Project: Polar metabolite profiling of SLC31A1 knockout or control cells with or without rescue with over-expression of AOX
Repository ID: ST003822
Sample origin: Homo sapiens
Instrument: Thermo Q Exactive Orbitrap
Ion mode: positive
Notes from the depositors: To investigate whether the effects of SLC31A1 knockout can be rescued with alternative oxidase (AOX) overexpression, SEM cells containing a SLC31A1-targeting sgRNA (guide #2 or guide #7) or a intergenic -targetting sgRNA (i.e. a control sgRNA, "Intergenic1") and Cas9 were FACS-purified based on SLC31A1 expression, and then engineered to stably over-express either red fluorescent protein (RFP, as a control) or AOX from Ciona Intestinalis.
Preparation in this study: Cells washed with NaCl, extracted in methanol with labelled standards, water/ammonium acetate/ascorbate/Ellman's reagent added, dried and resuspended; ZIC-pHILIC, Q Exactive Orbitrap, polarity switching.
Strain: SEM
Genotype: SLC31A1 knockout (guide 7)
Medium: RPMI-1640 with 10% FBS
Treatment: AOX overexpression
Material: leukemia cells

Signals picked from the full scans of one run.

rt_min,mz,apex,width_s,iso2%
17.90,864.777,9.2e5,15,-
17.90,895.780,8.9e5,15,-
17.90,778.823,8.8e5,22,-
17.90,707.806,8.4e5,19,-
17.90,685.823,8.3e5,20,-
17.90,749.793,6.2e5,19,-
17.90,104.008,5.9e5,16,-
17.90,718.797,5.7e5,19,-
17.90,645.807,4.8e5,15,-
17.90,612.833,4.7e5,19,-
17.90,488.842,4.6e5,20,-
17.90,970.739,4.6e5,10,-
17.90,771.776,4.5e5,16,-
17.90,870.695,4.4e5,15,-
17.93,128.953,3.3e8,32,1
17.93,208.938,7.9e6,28,-
17.93,358.891,1.9e6,25,-
17.93,760.785,1.6e6,20,-
17.93,764.730,1.3e6,23,-
17.93,698.760,1.3e6,22,-
17.93,844.766,1.1e6,22,-
17.93,811.798,9.6e5,16,-
17.93,780.796,9.5e5,18,-
17.93,954.677,7.7e5,20,-
17.93,853.786,7.5e5,23,-
17.93,833.781,7.4e5,16,-
17.93,932.700,6.7e5,20,-
17.93,948.758,6.5e5,22,-
17.93,959.750,5.3e5,19,-
17.93,802.778,5.3e5,22,-
17.93,866.752,4.8e5,22,-
17.93,209.973,4.8e5,28,-
17.93,541.820,4.7e5,19,-
17.93,442.899,4.5e5,19,-
17.93,625.784,4.5e5,20,-
17.93,886.759,4.5e5,16,-
17.95,168.946,4.2e7,29,1
17.95,318.899,1.5e7,28,-
17.95,296.917,8.2e6,29,-
17.95,252.928,3.9e6,31,-
17.95,212.936,3.0e6,29,-
17.95,354.894,1.5e6,25,-
17.95,274.935,1.4e6,31,-
17.95,605.790,6.7e5,19,-
17.95,979.761,6.0e5,20,-
17.95,842.793,5.2e5,15,-
17.95,105.042,4.9e5,20,-
17.95,487.867,4.7e5,20,-
17.98,592.801,3.7e6,23,-
17.98,128.958,2.6e6,31,-
17.98,341.884,2.2e6,23,-
17.98,236.922,1.4e6,29,-
17.98,447.848,1.0e6,25,-
17.98,146.165,9.8e5,60,-
17.98,128.915,9.5e5,13,-
17.98,274.926,6.6e5,28,-
17.98,487.842,5.8e5,23,-
17.98,623.824,5.2e5,22,-
17.98,84.963,5.1e5,13,-
17.98,603.819,4.9e5,20,-
17.98,910.717,4.5e5,19,-
17.98,581.835,4.5e5,22,-
18.00,128.957,2.2e6,29,-
18.00,128.948,2.2e6,15,-
18.00,276.914,1.5e6,28,-
18.00,950.731,6.9e5,20,-
18.00,274.923,5.6e5,26,-
18.03,82.026,4.8e5,29,-
18.05,128.949,1.8e6,19,-
18.10,128.993,8.4e5,16,-
18.20,78.955,6.9e5,4,-
18.25,502.812,6.2e5,13,-
18.25,568.782,5.7e5,15,-
18.25,502.838,4.8e5,13,-
18.27,356.855,3.5e6,15,7
18.27,396.846,2.1e6,15,-
18.27,462.819,1.2e6,13,7
18.27,334.873,1.2e6,16,-
18.27,418.855,6.9e5,15,-
18.27,440.837,5.7e5,13,-
18.27,542.857,4.6e5,13,-
18.30,290.884,7.2e6,16,6
18.30,312.891,6.6e5,18,-
18.30,480.856,5.2e5,15,-
18.32,250.891,9.7e6,16,7
18.32,184.920,4.3e6,24,1
18.32,268.902,6.1e5,16,-
18.32,94.929,5.1e5,6,-
18.35,144.927,3.8e7,21,6
18.35,224.912,8.2e5,20,-
18.35,478.793,6.3e5,17,-
18.37,306.857,2.9e6,21,16
18.37,372.828,1.5e6,20,16
18.37,412.821,1.0e6,17,-
18.40,266.865,4.6e6,21,14
18.40,350.847,6.4e5,20,-
18.45,78.956,3.5e6,15,-
18.45,200.894,2.2e6,23,15
18.45,94.930,1.8e6,21,-
18.47,160.901,1.8e7,17,15
18.47,282.839,1.7e6,18,-
18.47,322.831,1.2e6,21,-
18.47,388.802,6.3e5,21,-
18.47,428.794,4.6e5,23,-
18.50,176.875,3.1e6,18,23
18.52,216.868,4.9e5,20,-
18.75,168.946,1.2e6,15,-
18.75,146.165,1.1e6,53,-
19.17,160.901,7.3e5,8,-
19.45,160.901,9.0e5,31,-
19.56,128.954,2.4e6,19,-
19.58,146.165,1.2e6,28,-
19.90,212.095,5.0e5,110,-
